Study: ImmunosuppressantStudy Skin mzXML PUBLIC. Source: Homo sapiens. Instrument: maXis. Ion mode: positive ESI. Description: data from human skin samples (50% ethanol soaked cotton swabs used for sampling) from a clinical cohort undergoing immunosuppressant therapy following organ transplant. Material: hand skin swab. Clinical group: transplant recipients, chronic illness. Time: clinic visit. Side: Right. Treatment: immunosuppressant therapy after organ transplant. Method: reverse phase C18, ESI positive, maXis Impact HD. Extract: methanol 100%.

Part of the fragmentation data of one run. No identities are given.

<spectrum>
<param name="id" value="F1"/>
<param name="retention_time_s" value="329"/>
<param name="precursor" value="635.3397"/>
<mz_values>163.112 189.112 195.136 227.062 227.127 231.101 249.110 250.112 319.221 355.156 387.212 391.231 401.207 409.221 447.236 448.243 449.242 475.231 476.228 593.295 633.347 635.341</mz_values>
<intensity_values>140 144 103 93 140 131 388 95 95 164 105 121 103 319 331 131 114 157 196 95 170 999</intensity_values>
</spectrum>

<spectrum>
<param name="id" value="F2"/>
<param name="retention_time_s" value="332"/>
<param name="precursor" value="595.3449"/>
<mz_values>83.079 125.096 135.115 153.092 183.074 193.126 227.127 267.166 276.129 301.170 305.192 315.149 401.222 407.178 407.243 408.243 409.219 437.204 493.290 593.322 593.362 595.345</mz_values>
<intensity_values>87 95 87 105 92 135 135 97 87 97 97 97 107 97 235 117 130 90 90 247 100 999</intensity_values>
</spectrum>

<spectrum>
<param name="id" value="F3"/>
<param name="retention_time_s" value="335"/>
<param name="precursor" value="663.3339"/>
<mz_values>85.027 113.062 149.099 184.072 227.131 228.130 245.138 249.111 348.933 397.216 398.220 437.211 437.254 438.230 445.261 475.229 476.231 487.263 493.232 648.387 661.384 663.335</mz_values>
<intensity_values>79 103 87 142 245 85 121 212 87 87 85 113 77 148 77 123 156 79 89 93 259 999</intensity_values>
</spectrum>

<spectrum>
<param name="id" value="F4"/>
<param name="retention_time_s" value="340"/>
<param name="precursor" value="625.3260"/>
<mz_values>109.066 125.095 135.113 151.113 159.119 163.110 175.107 189.124 202.146 227.130 249.116 393.977 415.224 415.972 435.225 437.215 477.993 540.004 621.969 622.030 623.029 623.354</mz_values>
<intensity_values>69 194 116 73 127 73 75 102 71 89 99 106 75 95 123 175 119 153 170 999 209 255</intensity_values>
</spectrum>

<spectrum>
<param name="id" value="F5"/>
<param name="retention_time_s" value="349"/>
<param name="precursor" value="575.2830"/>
<mz_values>65.912 105.068 151.113 159.069 191.106 227.124 228.138 237.074 247.036 258.173 292.878 293.205 355.732 365.226 389.232 395.209 403.203 449.262 452.192 455.331 573.347 575.283</mz_values>
<intensity_values>76 86 79 79 117 158 91 108 96 96 79 84 88 91 91 81 84 96 79 170 81 999</intensity_values>
</spectrum>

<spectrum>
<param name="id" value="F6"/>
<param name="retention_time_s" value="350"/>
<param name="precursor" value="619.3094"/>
<mz_values>107.084 125.097 154.097 165.136 189.113 227.130 245.133 253.162 254.148 289.950 353.960 354.962 385.235 393.970 413.979 415.245 477.988 499.359 500.366 540.005 558.021 619.310</mz_values>
<intensity_values>49 45 38 48 39 71 36 34 43 36 53 36 41 46 53 43 54 142 33 82 59 999</intensity_values>
</spectrum>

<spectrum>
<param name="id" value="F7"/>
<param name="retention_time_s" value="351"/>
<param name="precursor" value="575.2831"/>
<mz_values>133.083 142.938 163.072 167.076 190.116 195.136 199.135 227.128 231.174 263.244 293.209 301.080 331.184 335.224 361.203 363.162 447.980 455.335 495.322 573.261 573.352 575.284</mz_values>
<intensity_values>73 75 75 71 102 71 79 122 71 69 94 73 69 85 73 73 71 124 96 83 98 999</intensity_values>
</spectrum>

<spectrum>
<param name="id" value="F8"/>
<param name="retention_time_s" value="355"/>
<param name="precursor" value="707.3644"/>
<mz_values>95.096 163.111 167.070 174.122 184.076 193.091 201.092 211.208 227.124 246.189 247.124 257.152 301.158 311.233 340.959 395.187 435.287 536.291 607.426 705.376 705.416 707.359</mz_values>
<intensity_values>99 121 83 107 128 90 85 83 111 85 104 121 85 90 85 97 111 85 109 178 111 999</intensity_values>
</spectrum>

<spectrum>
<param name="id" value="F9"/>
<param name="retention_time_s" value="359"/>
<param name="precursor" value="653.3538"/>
<mz_values>121.063 125.098 142.941 160.951 173.130 189.116 211.094 215.153 217.127 217.153 227.124 239.123 277.213 339.157 351.211 383.212 397.229 437.215 465.249 466.246 651.381 653.352</mz_values>
<intensity_values>88 143 97 93 104 93 143 90 88 150 289 161 97 287 93 90 90 291 234 115 137 999</intensity_values>
</spectrum>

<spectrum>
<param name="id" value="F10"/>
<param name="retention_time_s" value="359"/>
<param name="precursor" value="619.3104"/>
<mz_values>107.085 153.086 177.108 189.114 197.102 227.130 233.191 331.955 413.974 415.963 423.224 433.250 455.992 475.989 499.364 540.004 558.001 558.034 567.673 617.255 617.358 619.308</mz_values>
<intensity_values>67 50 65 61 51 50 77 90 82 81 50 71 59 64 121 194 60 82 50 57 69 999</intensity_values>
</spectrum>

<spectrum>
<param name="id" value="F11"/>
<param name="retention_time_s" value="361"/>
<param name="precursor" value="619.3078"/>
<mz_values>125.096 196.134 221.121 227.128 237.171 265.101 272.261 323.200 335.202 349.234 373.967 393.982 397.221 475.995 477.995 499.361 540.008 558.013 559.382 577.133 617.394 619.312</mz_values>
<intensity_values>58 46 53 110 45 58 46 49 90 49 54 49 53 49 50 55 177 84 46 47 72 999</intensity_values>
</spectrum>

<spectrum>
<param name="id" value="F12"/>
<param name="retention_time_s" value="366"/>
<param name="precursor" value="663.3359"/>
<mz_values>97.103 163.113 171.124 173.122 184.072 189.107 215.098 227.128 267.175 278.068 317.199 336.188 343.205 367.211 397.214 413.251 424.326 458.329 543.382 661.334 661.396 663.333</mz_values>
<intensity_values>41 37 66 38 55 37 41 86 41 37 49 58 39 65 63 38 38 42 127 41 46 999</intensity_values>
</spectrum>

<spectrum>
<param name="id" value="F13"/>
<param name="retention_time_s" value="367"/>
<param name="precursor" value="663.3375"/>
<mz_values>127.113 133.106 135.076 149.098 159.102 161.096 184.071 189.112 227.130 241.162 315.233 317.199 367.213 383.211 385.222 443.259 463.261 482.269 543.389 563.412 661.389 663.335</mz_values>
<intensity_values>28 32 29 28 49 43 58 40 37 31 30 36 49 40 37 37 29 28 43 32 34 999</intensity_values>
</spectrum>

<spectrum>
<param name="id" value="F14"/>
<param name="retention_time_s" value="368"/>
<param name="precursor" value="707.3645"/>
<mz_values>98.109 133.100 149.091 184.076 186.129 223.136 227.126 251.163 293.218 355.132 381.217 383.186 465.313 522.332 547.324 551.346 587.426 605.419 606.432 705.380 705.422 707.362</mz_values>
<intensity_values>71 88 64 68 61 87 69 58 80 65 61 69 62 56 61 56 77 67 78 117 84 999</intensity_values>
</spectrum>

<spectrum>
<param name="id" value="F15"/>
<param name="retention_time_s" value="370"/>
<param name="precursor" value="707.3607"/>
<mz_values>97.066 107.095 121.092 125.101 139.111 145.102 147.118 159.110 173.123 189.111 209.080 266.109 297.250 439.243 443.222 456.280 467.311 587.415 607.421 692.415 705.381 707.361</mz_values>
<intensity_values>70 54 56 94 82 70 56 58 73 80 63 65 61 66 55 58 65 80 96 55 83 999</intensity_values>
</spectrum>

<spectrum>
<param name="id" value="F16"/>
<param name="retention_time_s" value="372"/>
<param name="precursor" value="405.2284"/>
<mz_values>81.067 95.086 109.126 111.057 112.014 123.039 196.083 227.203 228.205 231.183 233.116 247.077 257.151 267.172 283.264 284.266 285.269 287.066 325.275 326.275 387.249 403.280</mz_values>
<intensity_values>40 79 43 41 45 40 41 112 60 40 41 40 43 54 999 758 129 43 116 57 49 60</intensity_values>
</spectrum>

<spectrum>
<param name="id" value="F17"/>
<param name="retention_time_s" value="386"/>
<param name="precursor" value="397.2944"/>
<mz_values>83.084 95.085 107.072 110.100 121.065 123.115 144.090 151.079 177.118 213.206 214.260 231.092 259.134 283.262 296.295 297.295 303.278 309.283 311.342 395.201</mz_values>
<intensity_values>44 66 43 44 117 40 43 44 45 41 48 43 43 83 999 146 56 67 45 47</intensity_values>
</spectrum>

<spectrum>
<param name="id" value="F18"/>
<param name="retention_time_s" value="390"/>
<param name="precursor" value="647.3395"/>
<mz_values>113.136 147.113 175.113 181.164 185.128 189.111 189.156 213.106 221.109 227.129 230.109 239.098 255.165 261.184 265.208 305.242 315.223 323.258 494.729 527.388 645.401 647.340</mz_values>
<intensity_values>35 67 40 58 61 41 36 41 39 46 35 40 37 38 39 42 37 40 36 87 39 999</intensity_values>
</spectrum>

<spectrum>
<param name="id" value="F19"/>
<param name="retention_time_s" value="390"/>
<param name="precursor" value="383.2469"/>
<mz_values>101.078 102.086 107.072 111.080 152.061 153.067 176.078 181.084 217.109 229.107 233.039 250.978 251.046 283.252 310.309 311.311 322.308 324.325 325.328 327.035 327.080 369.139</mz_values>
<intensity_values>115 81 81 73 73 117 73 81 73 76 117 83 156 88 137 76 59 818 181 49 999 59</intensity_values>
</spectrum>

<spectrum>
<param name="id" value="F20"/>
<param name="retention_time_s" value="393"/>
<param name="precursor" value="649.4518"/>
<mz_values>89.059 107.083 134.103 165.089 177.113 193.125 195.181 227.131 251.129 261.221 262.229 283.259 305.211 305.246 349.270 407.252 449.791 475.328 527.392 528.388 647.341 649.448</mz_values>
<intensity_values>94 41 43 121 64 44 44 72 41 98 135 41 49 268 47 44 43 42 69 59 999 630</intensity_values>
</spectrum>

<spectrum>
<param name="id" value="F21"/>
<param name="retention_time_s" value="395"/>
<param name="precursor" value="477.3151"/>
<mz_values>233.097 263.089 383.306 424.199 473.344 474.347 475.349 477.317</mz_values>
<intensity_values>43 52 57 42 67 999 439 457</intensity_values>
</spectrum>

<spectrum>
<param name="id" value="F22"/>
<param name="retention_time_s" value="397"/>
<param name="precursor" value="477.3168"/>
<mz_values>143.090 151.150 165.166 173.133 175.077 179.089 200.150 201.075 217.065 218.075 218.155 223.097 224.098 235.132 241.119 271.216 345.207 349.241 400.257 474.347 475.310 477.317</mz_values>
<intensity_values>85 71 78 78 87 87 82 67 89 71 78 67 67 91 71 69 80 73 85 243 185 999</intensity_values>
</spectrum>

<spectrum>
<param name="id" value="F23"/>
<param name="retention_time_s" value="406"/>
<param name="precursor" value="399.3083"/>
<mz_values>109.100 119.088 137.092 150.097 163.113 177.126 186.100 194.083 205.049 246.077 267.133 283.263 296.292 297.293 309.273 310.310 311.318 324.321 339.266 381.323 385.210 399.308</mz_values>
<intensity_values>24 33 39 34 33 37 37 33 34 32 40 93 236 43 35 42 32 43 32 34 34 999</intensity_values>
</spectrum>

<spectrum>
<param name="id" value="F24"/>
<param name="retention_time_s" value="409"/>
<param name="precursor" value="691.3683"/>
<mz_values>83.086 109.102 124.119 125.093 163.156 171.105 184.073 205.123 227.126 227.200 228.137 257.234 279.225 289.210 451.318 467.317 569.334 571.414 589.429 590.443 689.380 691.368</mz_values>
<intensity_values>28 41 32 35 29 28 60 40 44 32 42 27 29 36 28 34 32 40 52 30 50 999</intensity_values>
</spectrum>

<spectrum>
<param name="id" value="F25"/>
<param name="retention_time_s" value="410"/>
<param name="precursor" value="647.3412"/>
<mz_values>97.070 109.101 121.103 125.097 133.065 142.078 147.117 173.180 177.105 189.111 190.065 227.129 252.132 273.175 285.227 287.196 309.175 337.299 527.392 528.393 645.401 647.341</mz_values>
<intensity_values>23 24 21 27 20 21 22 23 23 41 22 26 21 21 22 21 21 21 59 56 36 999</intensity_values>
</spectrum>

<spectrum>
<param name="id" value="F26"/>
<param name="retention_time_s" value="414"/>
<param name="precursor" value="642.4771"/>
<mz_values>133.089 149.133 161.096 167.109 171.104 185.076 189.108 219.139 255.111 255.232 256.235 283.267 309.178 319.228 348.289 355.297 371.262 372.274 435.322 441.220 639.406 639.451</mz_values>
<intensity_values>128 135 89 121 92 130 94 94 92 999 125 133 97 138 169 97 97 97 99 94 140 99</intensity_values>
</spectrum>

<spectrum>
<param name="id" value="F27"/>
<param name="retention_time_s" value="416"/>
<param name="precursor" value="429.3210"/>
<mz_values>109.101 129.054 311.294 312.298 324.325 325.328 427.302</mz_values>
<intensity_values>62 41 999 247 525 173 77</intensity_values>
</spectrum>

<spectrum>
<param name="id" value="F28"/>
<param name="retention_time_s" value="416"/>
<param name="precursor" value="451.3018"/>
<mz_values>95.087 109.100 111.082 120.088 121.104 137.057 147.074 150.967 159.117 169.108 184.205 242.162 255.230 256.237 265.177 293.147 307.157 379.276 413.317 449.301 449.334 451.302</mz_values>
<intensity_values>41 31 39 32 35 31 32 31 34 31 30 32 139 86 30 33 36 41 31 39 36 999</intensity_values>
</spectrum>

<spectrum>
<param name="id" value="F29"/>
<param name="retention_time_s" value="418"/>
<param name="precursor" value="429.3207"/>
<mz_values>95.086 121.100 129.054 135.116 149.130 311.294 312.297 324.326 325.329</mz_values>
<intensity_values>69 40 42 44 45 999 225 497 207</intensity_values>
</spectrum>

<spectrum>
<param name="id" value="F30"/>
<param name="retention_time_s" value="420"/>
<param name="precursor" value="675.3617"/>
<mz_values>89.060 95.087 97.060 111.042 123.116 133.086 135.117 167.105 171.102 177.117 185.136 199.149 217.206 222.144 252.137 283.261 299.067 303.230 309.168 555.432 655.470 673.373</mz_values>
<intensity_values>490 608 363 509 336 563 999 336 472 736 354 490 527 400 363 472 400 354 418 372 391 418</intensity_values>
</spectrum>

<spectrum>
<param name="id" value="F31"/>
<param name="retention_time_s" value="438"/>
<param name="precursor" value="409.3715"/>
<mz_values>89.061 107.070 119.087 133.086 134.087 151.096 175.117 195.126 197.130 225.182 231.098 245.232 252.051 258.052 311.293 327.081 338.346 339.341 391.347</mz_values>
<intensity_values>999 581 270 982 254 401 262 761 254 270 262 237 279 319 188 483 221 180 303</intensity_values>
</spectrum>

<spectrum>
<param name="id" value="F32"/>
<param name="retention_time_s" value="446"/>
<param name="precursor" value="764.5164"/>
<mz_values>154.123 157.086 165.144 171.106 177.112 184.079 283.264 284.270 285.278 311.296 423.233 450.294 505.413 591.360 713.472 760.468 760.517 760.990 761.476 762.453 762.498 764.519</mz_values>
<intensity_values>42 41 45 61 69 70 69 70 74 251 50 63 44 50 42 48 53 48 89 48 66 999</intensity_values>
</spectrum>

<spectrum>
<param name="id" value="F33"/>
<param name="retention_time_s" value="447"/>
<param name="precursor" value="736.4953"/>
<mz_values>89.059 117.088 118.095 133.086 177.112 179.126 221.142 225.256 227.127 239.147 283.171 311.291 312.295 313.308 327.199 403.251 520.330 639.362 701.402 733.434 733.513 734.446</mz_values>
<intensity_values>654 255 246 703 999 197 314 296 609 224 421 430 211 202 215 219 206 202 278 408 233 417</intensity_values>
</spectrum>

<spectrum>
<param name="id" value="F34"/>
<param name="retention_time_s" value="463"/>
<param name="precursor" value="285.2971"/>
<mz_values>88.074 91.056 95.089 97.090 97.109 102.091 106.065 108.045 109.099 111.081 121.104 124.113 150.138 231.101 239.036 285.297</mz_values>
<intensity_values>340 415 297 351 351 584 319 340 255 361 340 329 457 351 372 999</intensity_values>
</spectrum>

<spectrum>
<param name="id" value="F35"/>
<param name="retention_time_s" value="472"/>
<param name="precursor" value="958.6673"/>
<mz_values>133.085 311.294 312.297 958.671</mz_values>
<intensity_values>46 999 167 110</intensity_values>
</spectrum>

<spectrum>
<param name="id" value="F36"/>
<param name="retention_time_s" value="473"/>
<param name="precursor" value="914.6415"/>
<mz_values>89.061 133.086 155.069 171.137 177.118 227.200 311.295 312.298 313.304 359.280 897.619 911.363 914.634</mz_values>
<intensity_values>49 106 71 90 42 75 999 222 48 40 67 44 106</intensity_values>
</spectrum>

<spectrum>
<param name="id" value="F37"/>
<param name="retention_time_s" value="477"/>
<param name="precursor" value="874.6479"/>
<mz_values>89.060 107.089 133.085 311.295 312.298 874.649</mz_values>
<intensity_values>48 43 105 999 236 45</intensity_values>
</spectrum>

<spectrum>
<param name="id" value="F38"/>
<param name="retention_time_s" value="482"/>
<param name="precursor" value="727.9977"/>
<mz_values>89.059 113.059 117.091 133.085 134.089 144.077 161.117 177.112 199.125 209.116 221.139 227.130 265.165 283.177 289.162 327.205 333.187 377.213 421.242 569.322 595.332 613.336</mz_values>
<intensity_values>307 133 308 999 113 105 90 722 111 87 201 138 102 220 123 107 216 320 126 99 107 95</intensity_values>
</spectrum>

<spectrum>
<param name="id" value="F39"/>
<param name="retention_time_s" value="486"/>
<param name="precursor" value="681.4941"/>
<mz_values>87.043 89.062 133.085 175.095 177.110 184.069 189.110 227.124 377.216 383.139 439.202 495.263 496.267 505.350 551.329 552.328 607.392 608.408 663.448 678.462 679.443 681.487</mz_values>
<intensity_values>175 185 314 103 191 107 100 159 177 117 161 358 223 145 448 251 516 169 275 119 999 211</intensity_values>
</spectrum>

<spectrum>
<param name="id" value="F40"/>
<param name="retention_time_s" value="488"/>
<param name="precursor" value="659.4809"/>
<mz_values>93.069 121.100 133.088 175.093 177.110 189.114 197.225 203.131 213.113 214.115 227.125 293.171 313.276 317.171 329.156 347.215 403.206 421.235 477.352 495.267 551.317 657.455</mz_values>
<intensity_values>94 56 101 115 73 86 63 56 89 59 75 64 105 76 76 65 58 81 70 189 126 999</intensity_values>
</spectrum>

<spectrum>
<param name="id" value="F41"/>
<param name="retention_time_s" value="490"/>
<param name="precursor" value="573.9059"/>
<mz_values>80.054 89.059 131.069 133.086 134.091 144.076 177.113 221.138 239.148 263.162 283.172 289.159 333.186 377.213 378.215 413.285 419.225 421.238 463.250 501.339 507.273 569.313</mz_values>
<intensity_values>127 667 129 999 145 138 873 265 152 238 161 122 242 328 109 96 111 207 117 116 100 232</intensity_values>
</spectrum>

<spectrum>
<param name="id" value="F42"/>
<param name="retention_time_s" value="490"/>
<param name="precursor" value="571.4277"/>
<mz_values>89.059 117.090 124.079 131.070 133.086 134.089 144.075 177.112 178.121 195.129 221.138 239.149 283.175 333.188 341.341 375.196 377.213 419.228 421.237 525.288 543.381 569.316</mz_values>
<intensity_values>326 92 70 72 999 67 58 428 62 57 121 85 136 84 63 63 189 63 90 76 58 125</intensity_values>
</spectrum>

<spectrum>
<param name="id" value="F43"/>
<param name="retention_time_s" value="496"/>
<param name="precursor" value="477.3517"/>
<mz_values>79.056 99.046 137.132 149.028 151.076 158.079 171.018 179.181 193.084 204.149 204.180 247.137 308.199 362.213 363.240 405.178 474.448 475.320 475.359 477.356</mz_values>
<intensity_values>53 50 46 50 49 54 53 49 79 44 47 47 44 37 29 51 47 57 32 999</intensity_values>
</spectrum>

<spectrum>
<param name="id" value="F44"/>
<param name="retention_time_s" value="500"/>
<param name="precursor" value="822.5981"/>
<mz_values>124.090 151.073 189.127 223.133 239.209 253.098 305.182 327.276 329.157 340.180 379.168 393.295 433.326 451.375 465.332 483.271 515.348 529.332 819.549 820.500 820.570 822.597</mz_values>
<intensity_values>166 114 179 136 114 123 117 111 243 117 154 182 145 182 126 123 111 117 382 169 410 999</intensity_values>
</spectrum>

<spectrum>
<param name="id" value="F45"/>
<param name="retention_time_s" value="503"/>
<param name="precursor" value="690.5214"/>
<mz_values>109.066 133.090 147.048 167.106 189.114 227.125 267.125 275.131 283.180 299.067 361.240 375.249 389.225 397.221 434.219 435.234 467.334 483.369 505.349 687.444 688.454 690.521</mz_values>
<intensity_values>37 39 34 34 47 123 30 32 30 31 33 32 31 50 40 32 30 55 44 89 74 999</intensity_values>
</spectrum>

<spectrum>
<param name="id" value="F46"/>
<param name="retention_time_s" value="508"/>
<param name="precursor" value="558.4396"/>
<mz_values>103.055 127.078 137.092 152.116 160.110 177.109 195.108 197.130 203.173 213.105 218.152 253.104 267.132 268.243 303.159 303.191 305.951 317.174 438.388 485.299 536.383 558.443</mz_values>
<intensity_values>190 196 165 206 170 170 175 201 170 221 175 221 175 170 268 216 175 185 221 170 175 999</intensity_values>
</spectrum>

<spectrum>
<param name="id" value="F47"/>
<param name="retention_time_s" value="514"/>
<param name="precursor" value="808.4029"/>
<mz_values>89.059 115.077 119.052 133.086 134.089 145.068 147.048 149.044 159.101 163.078 167.055 177.114 207.104 223.067 225.043 251.133 252.137 299.059 300.064 355.074 805.571 806.560</mz_values>
<intensity_values>500 179 377 999 257 180 578 128 257 537 179 577 622 167 210 380 160 311 125 144 301 229</intensity_values>
</spectrum>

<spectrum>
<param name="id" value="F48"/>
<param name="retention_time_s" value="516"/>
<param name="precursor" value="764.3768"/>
<mz_values>89.059 119.052 121.047 133.086 145.068 147.047 148.049 149.044 159.102 163.078 165.059 167.056 177.113 189.094 207.106 233.120 239.095 251.129 299.064 355.072 761.529 762.523</mz_values>
<intensity_values>497 712 197 999 381 749 236 254 270 453 206 442 412 259 680 291 215 393 331 291 236 342</intensity_values>
</spectrum>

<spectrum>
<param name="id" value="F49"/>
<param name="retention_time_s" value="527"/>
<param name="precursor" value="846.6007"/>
<mz_values>107.087 151.112 200.173 227.108 227.202 228.206 229.212 261.143 398.225 407.222 502.287 526.775 545.412 587.358 589.448 645.435 842.637 843.568 843.612 844.579 845.082 846.600</mz_values>
<intensity_values>53 54 52 44 140 187 122 58 56 46 48 45 51 58 48 52 83 117 92 168 45 999</intensity_values>
</spectrum>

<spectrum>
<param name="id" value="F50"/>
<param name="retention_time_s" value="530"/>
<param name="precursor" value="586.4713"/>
<mz_values>95.087 99.044 125.097 127.074 139.109 143.086 149.097 153.128 196.103 224.134 279.182 301.179 302.178 303.165 317.166 318.174 343.387 347.229 371.246 411.363 412.369 586.474</mz_values>
<intensity_values>282 282 256 246 277 335 356 204 335 241 293 288 251 235 293 230 235 209 267 277 335 999</intensity_values>
</spectrum>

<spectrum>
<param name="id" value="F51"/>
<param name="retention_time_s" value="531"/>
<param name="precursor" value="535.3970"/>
<mz_values>107.087 109.099 130.086 135.083 137.109 151.040 181.090 199.166 241.116 249.201 263.172 279.169 280.268 281.152 282.280 299.308 317.210 349.205 365.162 369.264 533.385 535.397</mz_values>
<intensity_values>77 72 70 72 83 70 70 103 81 70 146 116 162 105 365 83 79 85 72 81 184 999</intensity_values>
</spectrum>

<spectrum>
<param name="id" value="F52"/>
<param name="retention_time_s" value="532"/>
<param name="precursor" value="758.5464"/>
<mz_values>125.097 133.085 181.088 199.141 203.105 227.201 228.204 229.206 255.221 401.227 447.277 471.268 501.283 503.292 557.357 755.540 755.604 756.455 756.501 756.558 756.601 758.544</mz_values>
<intensity_values>28 31 23 29 28 63 75 29 21 28 25 24 38 26 24 29 29 22 24 25 21 999</intensity_values>
</spectrum>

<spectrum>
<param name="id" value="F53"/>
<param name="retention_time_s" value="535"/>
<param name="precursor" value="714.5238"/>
<mz_values>101.070 123.078 123.116 125.100 167.108 197.082 259.131 267.160 307.097 347.219 361.235 385.239 401.229 403.248 417.226 431.279 432.283 433.226 447.223 711.509 711.576 714.520</mz_values>
<intensity_values>84 73 70 72 101 72 87 69 66 85 119 70 94 107 73 130 75 73 67 106 124 999</intensity_values>
</spectrum>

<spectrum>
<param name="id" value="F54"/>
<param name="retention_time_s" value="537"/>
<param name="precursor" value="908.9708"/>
<mz_values>89.058 115.075 119.052 120.053 133.086 145.068 147.047 159.100 163.079 167.054 177.111 189.094 203.126 205.124 207.105 233.118 239.096 251.132 299.062 355.069 373.081 429.085</mz_values>
<intensity_values>391 211 536 158 999 188 360 274 560 314 625 165 132 214 579 235 307 472 133 365 151 140</intensity_values>
</spectrum>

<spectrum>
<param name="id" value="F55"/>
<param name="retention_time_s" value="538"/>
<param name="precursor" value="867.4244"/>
<mz_values>89.059 115.075 119.052 121.048 133.086 145.068 147.048 159.102 163.079 167.054 177.113 187.118 189.095 207.105 208.106 221.138 233.120 239.095 251.130 299.063 355.070 357.068</mz_values>
<intensity_values>380 190 458 91 999 168 391 142 423 143 396 110 241 431 122 121 97 176 315 178 177 98</intensity_values>
</spectrum>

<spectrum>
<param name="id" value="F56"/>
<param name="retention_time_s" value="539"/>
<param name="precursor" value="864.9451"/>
<mz_values>89.059 115.077 119.052 133.086 145.068 147.046 159.101 163.079 167.054 177.111 189.094 207.105 221.140 225.042 231.139 233.120 239.095 251.130 299.065 355.072 429.091 861.607</mz_values>
<intensity_values>430 126 435 999 194 350 254 526 209 609 228 814 170 204 122 198 232 618 118 313 117 141</intensity_values>
</spectrum>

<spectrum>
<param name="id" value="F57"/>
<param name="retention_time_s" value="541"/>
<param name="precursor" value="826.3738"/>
<mz_values>93.069 115.075 119.049 121.048 133.084 144.097 145.068 149.043 159.104 163.073 177.113 189.092 207.107 233.127 239.091 299.057 355.059 485.286 737.494 823.529 823.568 826.376</mz_values>
<intensity_values>114 152 123 92 298 83 99 134 110 127 92 95 171 90 134 99 92 86 84 169 132 999</intensity_values>
</spectrum>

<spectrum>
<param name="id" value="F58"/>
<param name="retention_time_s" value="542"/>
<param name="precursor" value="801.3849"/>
<mz_values>89.059 115.074 119.053 133.086 134.090 145.067 147.048 149.044 159.100 163.079 165.059 167.057 177.113 207.104 221.083 225.043 233.118 239.095 251.130 299.059 355.067 799.538</mz_values>
<intensity_values>575 207 675 999 184 235 916 180 213 622 184 452 632 987 190 231 211 338 567 191 426 188</intensity_values>
</spectrum>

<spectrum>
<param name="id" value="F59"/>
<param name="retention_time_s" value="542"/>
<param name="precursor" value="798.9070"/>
<mz_values>89.059 115.074 119.053 133.087 145.068 147.047 149.043 159.103 163.078 167.057 177.112 207.105 225.041 239.097 240.097 251.130 299.066 311.293 351.220 355.067 356.067 373.082</mz_values>
<intensity_values>420 227 566 999 225 598 146 229 372 327 319 747 223 319 152 279 387 152 181 285 256 148</intensity_values>
</spectrum>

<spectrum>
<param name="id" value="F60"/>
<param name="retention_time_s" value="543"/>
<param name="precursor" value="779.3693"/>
<mz_values>89.058 115.075 119.051 133.084 145.070 147.047 159.102 163.079 165.055 167.054 177.111 189.092 207.104 221.084 239.094 251.132 300.064 355.067 356.069 359.026 643.425 777.537</mz_values>
<intensity_values>403 166 607 999 181 342 168 462 180 359 231 281 642 176 246 302 180 262 174 262 212 290</intensity_values>
</spectrum>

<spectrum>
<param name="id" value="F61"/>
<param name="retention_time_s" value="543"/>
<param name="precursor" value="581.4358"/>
<mz_values>121.066 133.104 159.112 181.123 191.142 227.196 228.200 255.228 277.193 280.263 282.274 299.163 307.150 327.185 381.260 403.482 578.440 578.658 579.318 579.435 579.671 581.437</mz_values>
<intensity_values>10 14 12 9 9 30 26 11 9 12 11 41 9 13 12 9 15 12 10 16 10 999</intensity_values>
</spectrum>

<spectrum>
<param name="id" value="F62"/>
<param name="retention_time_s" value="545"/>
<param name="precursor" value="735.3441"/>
<mz_values>89.059 119.053 123.041 133.087 147.045 163.078 167.055 177.111 189.093 191.074 207.105 221.137 233.117 239.093 251.132 251.163 299.063 309.280 447.269 621.419 732.538 733.523</mz_values>
<intensity_values>681 999 255 551 314 650 488 255 426 300 605 237 264 529 278 260 470 435 305 255 654 927</intensity_values>
</spectrum>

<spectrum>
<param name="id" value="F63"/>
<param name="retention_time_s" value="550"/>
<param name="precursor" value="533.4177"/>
<mz_values>93.071 111.080 115.076 119.090 125.060 133.100 137.059 145.106 151.072 171.137 179.071 191.105 205.126 243.173 259.212 263.138 282.316 333.154 530.410 531.390 531.455 533.420</mz_values>
<intensity_values>23 33 31 33 30 57 30 29 31 29 32 28 33 23 29 29 32 29 36 43 31 999</intensity_values>
</spectrum>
